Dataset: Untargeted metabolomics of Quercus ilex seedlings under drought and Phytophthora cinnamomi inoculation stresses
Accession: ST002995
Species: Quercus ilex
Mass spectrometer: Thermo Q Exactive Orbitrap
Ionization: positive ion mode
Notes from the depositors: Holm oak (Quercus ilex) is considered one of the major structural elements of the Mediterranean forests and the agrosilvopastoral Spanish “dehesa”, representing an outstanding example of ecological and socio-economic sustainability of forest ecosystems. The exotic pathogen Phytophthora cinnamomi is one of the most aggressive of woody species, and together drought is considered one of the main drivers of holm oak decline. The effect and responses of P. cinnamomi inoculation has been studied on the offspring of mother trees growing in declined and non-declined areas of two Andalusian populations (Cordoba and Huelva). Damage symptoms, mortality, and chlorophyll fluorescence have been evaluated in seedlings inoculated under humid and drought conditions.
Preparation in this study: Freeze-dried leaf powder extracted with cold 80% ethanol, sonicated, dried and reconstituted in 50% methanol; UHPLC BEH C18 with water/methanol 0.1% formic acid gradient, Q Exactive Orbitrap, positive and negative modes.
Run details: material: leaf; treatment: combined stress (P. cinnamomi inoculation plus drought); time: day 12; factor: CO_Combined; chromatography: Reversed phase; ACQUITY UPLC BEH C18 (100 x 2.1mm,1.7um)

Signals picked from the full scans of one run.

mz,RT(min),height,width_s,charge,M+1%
125.0958,6.75,8.6e6,3,1,8
254.2109,6.75,8.4e6,7,1,19
139.1114,6.75,6.9e6,3,1,9
325.1319,6.75,5.5e6,3,1,18
153.0906,6.75,4.0e6,3,-,-
109.0645,6.75,3.4e6,3,-,-
95.0852,6.75,3.3e6,3,-,-
105.0696,6.75,3.2e6,6,-,-
247.1089,6.75,3.2e6,3,1,19
99.0802,6.75,1.7e6,3,-,-
244.1395,6.75,1.4e6,2,-,-
147.1165,6.76,6.4e6,6,1,12
332.1995,6.76,3.2e6,2,2,40
123.0801,6.76,2.6e6,6,-,-
309.1541,6.76,2.6e6,3,1,23
487.2144,6.76,2.0e6,5,-,-
308.0700,6.76,2.0e6,3,-,-
299.1224,6.76,1.8e6,3,-,-
311.0781,6.76,1.5e6,3,-,-
83.0488,6.76,1.4e6,3,-,-
835.3130,6.76,2.8e6,3,1,48
340.0961,6.76,2.2e6,6,-,-
464.3085,6.76,2.1e6,3,1,22
229.1194,6.77,1.0e7,3,1,15
555.2766,6.77,1.4e6,8,-,-
195.1349,6.77,1.9e6,6,-,-
529.2611,6.77,1.4e6,3,1,32
459.2190,6.78,6.9e6,3,1,24
233.1506,6.78,3.3e6,4,1,11
213.1844,6.78,1.2e7,3,1,14
209.1144,6.79,4.4e6,3,1,12
158.1536,6.79,3.0e6,3,-,-
561.2295,6.79,2.5e6,3,1,29
377.2890,6.79,1.8e6,4,1,38
201.1481,6.79,1.8e6,3,-,-
251.1611,6.79,1.7e6,3,-,-
193.1584,6.79,1.7e6,4,-,-
417.2816,6.79,1.5e6,2,-,-
545.2558,6.79,4.7e6,3,1,27
250.0774,6.79,2.2e6,3,2,21
689.4923,6.80,1.4e6,3,1,40
485.1988,6.80,7.1e6,3,1,24
221.1143,6.80,2.1e6,3,-,-
251.0853,6.80,1.5e6,3,2,28
137.0958,6.81,1.2e7,3,1,10
334.2588,6.81,2.3e6,3,2,36
463.2164,6.82,4.2e6,3,1,23
211.1687,6.82,3.6e6,6,1,15
481.3021,6.82,2.0e6,3,2,59
361.2941,6.82,1.5e6,7,1,27
479.7985,6.82,1.9e6,2,2,94
617.1253,6.82,1.4e6,3,1,34
103.0704,6.82,1.4e6,3,-,-
595.1434,6.83,3.6e6,3,1,32
503.1876,6.83,2.5e6,3,1,28
199.1325,6.83,1.7e6,3,-,-
486.8625,6.83,1.7e6,4,2,56
498.2319,6.83,1.7e6,3,1,30
269.1378,6.83,1.5e6,3,-,-
225.1091,6.84,1.8e6,3,-,-
207.0988,6.84,8.2e6,4,1,11
525.3621,6.84,1.5e6,3,1,28
417.1534,6.84,1.4e6,6,1,28
195.1740,6.85,2.6e6,3,1,15
185.1169,6.85,2.3e6,4,-,-
179.0699,6.85,1.9e6,6,-,-
177.1634,6.85,4.1e6,3,1,16
537.1933,6.86,3.9e6,3,1,26
235.1662,6.86,2.2e6,3,-,-
547.3442,6.86,1.7e6,4,1,33
225.1481,6.87,7.4e6,3,1,14
401.2866,6.87,1.2e7,3,1,21
305.1140,6.87,2.5e6,3,2,39
413.2138,6.87,1.6e6,3,1,21
607.2713,6.87,1.5e6,3,1,31
415.1954,6.88,3.3e6,4,1,22
571.2737,6.88,2.8e6,3,1,32
397.1849,6.88,2.2e6,3,1,21
588.3003,6.88,6.1e6,3,1,29
244.1903,6.88,5.2e6,3,1,14
272.2215,6.88,3.8e6,3,1,20
505.1671,6.88,3.4e6,3,1,24
215.1063,6.88,1.5e6,3,-,-
533.1280,6.88,1.4e6,3,1,30
233.1168,6.89,1.1e7,3,1,14
291.1198,6.89,1.1e7,3,1,16
283.1536,6.89,8.7e6,3,1,16
163.1114,6.89,7.9e6,3,1,13
251.1273,6.89,4.9e6,3,1,15
492.2430,6.89,3.9e6,5,1,26
205.1222,6.89,2.2e6,4,1,13
191.1064,6.89,1.8e6,3,1,17
211.0962,6.89,1.6e6,3,-,-
441.2087,6.89,1.5e6,3,1,25
604.4033,6.89,1.5e6,3,1,32
353.0901,6.89,1.4e6,3,-,-
499.2163,6.89,1.4e6,4,1,43
641.2556,6.89,4.9e6,3,1,39
543.2403,6.90,3.6e6,4,1,29
129.0543,6.90,2.4e6,14,-,-
195.1350,6.90,2.1e6,3,-,-
492.2222,6.90,1.8e6,3,1,25
137.1322,6.90,1.5e6,4,-,-
521.1620,6.91,5.1e6,3,1,24
433.2060,6.92,4.9e6,5,1,25
267.1562,6.92,3.3e6,4,1,15
226.1797,6.92,2.4e6,3,1,13
450.2326,6.93,3.3e6,3,1,21
236.0800,6.93,2.2e6,3,2,22
129.0542,6.93,2.1e6,1,-,-
597.2506,6.93,2.5e6,3,1,26
383.1669,6.93,2.3e6,3,1,18
255.0899,6.94,2.3e6,3,1,12
595.1435,6.94,1.7e6,3,1,32
193.1196,6.95,9.6e6,3,1,11
455.2237,6.95,4.2e6,4,1,24
239.2000,6.95,1.4e6,3,-,-
221.1532,6.95,7.5e6,3,1,15
153.1271,6.95,5.1e6,9,-,-
243.1351,6.95,3.3e6,3,1,16
591.2765,6.95,2.3e6,3,1,34
323.1824,6.95,1.5e6,3,-,-
489.2088,6.96,1.8e6,6,-,-
545.3286,6.97,4.1e6,3,1,29
269.0853,6.97,1.4e6,3,-,-
537.1724,6.97,1.4e6,3,1,31
516.2432,6.97,4.6e6,3,1,30
145.0857,6.97,2.6e6,3,-,-
335.1331,6.97,2.6e6,3,1,15
546.2538,6.97,2.1e6,3,1,26
349.1488,6.97,2.0e6,3,1,15
274.2372,6.97,1.8e6,3,-,-
193.1585,6.98,8.6e6,3,1,15
211.1689,6.98,6.0e6,5,1,15
175.1478,6.98,3.9e6,3,1,15
246.2060,6.98,2.4e6,3,1,15
211.1301,6.99,6.9e6,3,1,12
171.1376,6.99,5.1e6,3,1,11
833.2978,6.99,1.9e6,3,1,48
417.1538,6.99,1.4e6,4,1,23
447.2217,6.99,6.3e6,4,1,23
243.0880,6.99,2.2e6,3,2,23
464.2483,7.00,2.0e6,6,1,22
189.1270,7.00,1.5e6,3,-,-
1040.7442,7.01,5.5e6,3,1,62
528.8582,7.01,2.8e6,3,2,64
568.2436,7.01,1.7e6,6,1,18
543.4047,7.01,1.4e6,3,2,64
311.1484,7.02,9.5e6,4,1,17
351.1409,7.02,7.6e6,3,1,19
513.1934,7.02,3.6e6,3,1,24
291.1198,7.03,3.2e6,6,1,19
211.0962,7.03,1.4e6,4,-,-
231.1352,7.04,1.1e7,3,1,14
641.2557,7.04,2.9e6,3,1,40
233.1506,7.04,1.4e6,2,-,-
523.2141,7.04,9.2e6,3,1,27
553.2246,7.04,5.2e6,3,1,26
129.0543,7.04,2.1e6,2,-,-
499.2140,7.05,4.3e6,3,1,26
249.1456,7.05,4.0e6,3,1,17
581.2559,7.05,2.1e6,3,1,28
549.2298,7.05,1.8e6,3,1,32
149.1322,7.05,1.6e6,4,-,-
527.2092,7.05,1.5e6,3,1,25
237.1457,7.06,1.2e7,3,1,12
215.1638,7.06,9.1e6,3,1,12
193.1196,7.06,6.6e6,6,1,11
567.2402,7.06,5.5e6,6,-,-
244.0957,7.06,2.9e6,3,2,28
635.2664,7.06,2.9e6,3,1,35
631.2009,7.06,2.8e6,3,1,36
502.1487,7.06,1.6e6,3,1,30
483.2195,7.06,1.6e6,3,1,25
653.1828,7.06,1.5e6,3,1,36
137.1322,7.06,8.5e6,3,1,12
533.1888,7.06,3.0e6,3,1,25
227.1637,7.06,2.5e6,11,1,15
81.0697,7.06,1.6e6,4,-,-
363.3098,7.07,4.4e6,3,1,22
317.1953,7.07,4.1e6,3,1,18
129.0542,7.07,2.0e6,1,-,-
235.0936,7.08,1.9e6,3,-,-
543.2402,7.09,1.0e7,3,1,27
545.1985,7.09,2.0e6,3,1,27
388.2322,7.09,1.7e6,3,1,19
547.2144,7.09,1.5e6,4,1,31
637.2819,7.09,1.5e6,3,1,38
393.1876,7.10,1.2e7,3,1,21
191.1427,7.10,7.8e6,6,1,13
221.1532,7.10,6.5e6,3,1,15
539.2086,7.10,1.9e6,4,1,28
401.2867,7.10,7.2e6,5,1,22
243.1351,7.10,2.6e6,3,1,17
209.1144,7.11,5.6e6,3,1,10
187.1325,7.11,2.1e6,3,1,11
200.9832,7.11,1.6e6,31,-,-
351.1408,7.12,2.3e6,2,1,17
399.2710,7.13,8.0e6,3,1,20
214.0892,7.13,2.1e6,149,-,-
